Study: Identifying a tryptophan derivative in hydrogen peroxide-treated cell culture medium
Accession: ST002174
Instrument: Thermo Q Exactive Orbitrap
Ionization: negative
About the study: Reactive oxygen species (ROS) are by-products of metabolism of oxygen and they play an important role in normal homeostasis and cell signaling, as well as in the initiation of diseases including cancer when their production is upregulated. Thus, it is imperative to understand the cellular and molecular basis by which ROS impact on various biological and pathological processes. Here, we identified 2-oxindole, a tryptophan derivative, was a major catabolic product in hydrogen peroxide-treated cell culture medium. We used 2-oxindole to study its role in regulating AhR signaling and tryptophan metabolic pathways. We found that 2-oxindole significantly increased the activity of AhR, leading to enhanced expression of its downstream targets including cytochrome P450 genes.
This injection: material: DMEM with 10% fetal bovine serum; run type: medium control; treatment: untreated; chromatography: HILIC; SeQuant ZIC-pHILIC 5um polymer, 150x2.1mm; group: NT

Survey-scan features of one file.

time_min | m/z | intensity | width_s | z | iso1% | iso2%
4.55 | 69.0083 | 1.2e5 | 99 | - | - | -
4.55 | 107.0149 | 1.1e5 | 31 | - | - | -
4.55 | 155.0354 | 9.5e4 | 30 | - | - | -
4.55 | 119.0352 | 8.4e4 | 102 | - | - | -
4.55 | 89.0134 | 7.9e4 | 44 | - | - | -
4.55 | 199.0983 | 4.6e4 | 17 | - | - | -
4.55 | 119.0433 | 4.5e4 | 28 | - | - | -
4.55 | 249.0893 | 4.4e4 | 30 | - | - | -
4.55 | 173.0572 | 4.1e4 | 29 | - | - | -
4.55 | 110.0712 | 3.8e4 | 46 | - | - | -
4.55 | 108.0466 | 3.6e4 | 43 | - | - | -
4.55 | 208.0623 | 3.6e4 | 12 | - | - | -
4.55 | 109.0188 | 3.5e4 | 44 | - | - | -
4.55 | 217.0920 | 3.4e4 | 45 | - | - | -
4.55 | 131.0604 | 3.3e4 | 69 | - | - | -
4.55 | 185.0699 | 3.2e4 | 52 | - | - | -
4.55 | 186.0666 | 3.1e4 | 38 | - | - | -
4.55 | 284.1266 | 2.9e4 | 47 | - | - | -
4.55 | 190.0615 | 2.9e4 | 39 | - | - | -
4.55 | 129.0447 | 2.8e4 | 40 | - | - | -
4.55 | 281.1156 | 2.8e4 | 15 | - | - | -
4.55 | 211.0813 | 2.6e4 | 8 | - | - | -
4.55 | 132.0284 | 2.6e4 | 60 | - | - | -
4.55 | 239.0684 | 2.4e4 | 38 | - | - | -
4.55 | 206.1042 | 2.3e4 | 79 | - | - | -
4.55 | 145.0192 | 2.3e4 | 11 | - | - | -
4.55 | 185.0655 | 2.3e4 | 40 | - | - | -
4.55 | 175.0730 | 2.3e4 | 10 | - | - | -
4.58 | 85.0032 | 2.2e4 | 37 | - | - | -
4.60 | 99.0440 | 2.6e4 | 58 | - | - | -
4.62 | 106.0206 | 1.6e5 | 4 | - | - | -
4.62 | 166.9565 | 6.5e4 | 200 | - | - | -
4.64 | 91.0389 | 4.2e4 | 17 | - | - | -
4.64 | 162.0553 | 4.1e4 | 11 | - | - | -
4.66 | 320.8958 | 2.2e4 | 17 | - | - | -
4.70 | 358.8807 | 2.3e4 | 11 | - | - | -
4.74 | 242.0127 | 3.8e4 | 11 | - | - | -
4.76 | 107.0550 | 8.6e4 | 24 | - | - | -
4.76 | 176.0379 | 7.3e4 | 33 | - | - | -
4.76 | 137.0822 | 4.7e4 | 27 | - | - | -
4.78 | 186.1128 | 7.5e4 | 41 | - | - | -
4.78 | 298.9136 | 4.0e4 | 178 | - | - | -
4.78 | 122.0361 | 2.9e4 | 14 | - | - | -
4.78 | 217.1089 | 2.5e4 | 72 | - | - | -
4.78 | 279.1113 | 2.2e4 | 115 | - | - | -
4.78 | 273.1107 | 2.1e4 | 24 | - | - | -
4.85 | 93.0178 | 6.6e4 | 25 | - | - | -
4.85 | 117.0546 | 6.5e4 | 36 | - | - | -
4.85 | 94.9630 | 3.5e4 | 20 | - | - | -
4.85 | 91.0055 | 2.7e4 | 20 | - | - | -
4.91 | 107.0557 | 6.2e4 | 18 | - | - | -
4.91 | 186.0414 | 2.3e4 | 75 | - | - | -
4.91 | 203.1044 | 2.1e4 | 42 | - | - | -
4.96 | 146.0271 | 4.2e4 | 27 | - | - | -
4.96 | 267.0909 | 2.3e4 | 40 | - | - | -
4.98 | 188.9386 | 7.0e4 | 195 | - | - | -
5.00 | 220.9359 | 2.3e4 | 82 | - | - | -
5.02 | 91.0389 | 4.0e4 | 52 | - | - | -
5.02 | 184.9672 | 3.2e4 | 85 | - | - | -
5.09 | 193.9944 | 2.6e4 | 24 | - | - | -
5.11 | 168.9985 | 2.9e4 | 20 | - | - | -
5.11 | 257.0680 | 2.3e4 | 17 | - | - | -
5.13 | 106.0197 | 1.9e5 | 16 | - | - | -
5.13 | 93.0447 | 4.3e4 | 36 | - | - | -
5.15 | 177.9994 | 3.1e4 | 23 | - | - | -
5.15 | 213.0116 | 2.9e4 | 31 | - | - | -
5.22 | 137.0346 | 1.5e5 | 35 | - | - | -
5.22 | 105.9805 | 3.0e4 | 19 | - | - | -
5.36 | 107.0551 | 8.6e4 | 18 | - | - | -
5.36 | 83.0103 | 2.2e4 | 78 | - | - | -
5.38 | 280.0951 | 2.1e4 | 14 | - | - | -
5.40 | 248.9973 | 4.0e4 | 25 | - | - | -
5.40 | 154.0864 | 2.3e4 | 93 | - | - | -
5.45 | 106.0599 | 2.0e5 | 18 | - | - | -
5.45 | 154.0136 | 1.5e5 | 15 | - | - | -
5.45 | 121.0284 | 7.1e4 | 27 | - | - | -
5.45 | 164.0344 | 5.7e4 | 19 | - | - | -
5.45 | 229.1442 | 2.1e4 | 22 | - | - | -
5.54 | 107.0556 | 7.3e4 | 19 | - | - | -
5.54 | 94.9961 | 4.2e4 | 66 | - | - | -
5.59 | 339.9834 | 1.3e5 | 20 | - | - | -
5.59 | 204.0660 | 1.3e5 | 19 | - | - | -
5.59 | 206.0099 | 4.7e4 | 23 | - | - | -
5.59 | 167.0161 | 2.7e4 | 16 | - | - | -
5.59 | 417.9610 | 2.4e4 | 16 | - | - | -
5.61 | 106.0593 | 1.7e5 | 7 | - | - | -
5.61 | 106.0196 | 1.6e5 | 11 | - | - | -
5.61 | 141.9227 | 2.7e4 | 101 | - | - | -
5.61 | 188.0346 | 2.6e4 | 15 | - | - | -
5.61 | 272.0187 | 2.4e4 | 106 | - | - | -
5.63 | 179.0342 | 4.6e4 | 22 | - | - | -
5.63 | 250.9954 | 2.5e4 | 16 | - | - | -
5.65 | 107.0152 | 7.6e4 | 23 | - | - | -
5.65 | 143.0354 | 6.4e4 | 29 | - | - | -
5.65 | 172.0971 | 2.4e4 | 32 | - | - | -
5.65 | 222.9145 | 2.1e4 | 75 | - | - | -
5.67 | 165.9788 | 2.7e4 | 14 | - | - | -
5.72 | 106.0591 | 1.0e5 | 10 | - | - | -
5.72 | 135.9885 | 2.7e4 | 23 | - | - | -
5.74 | 94.9625 | 4.5e4 | 26 | - | - | -
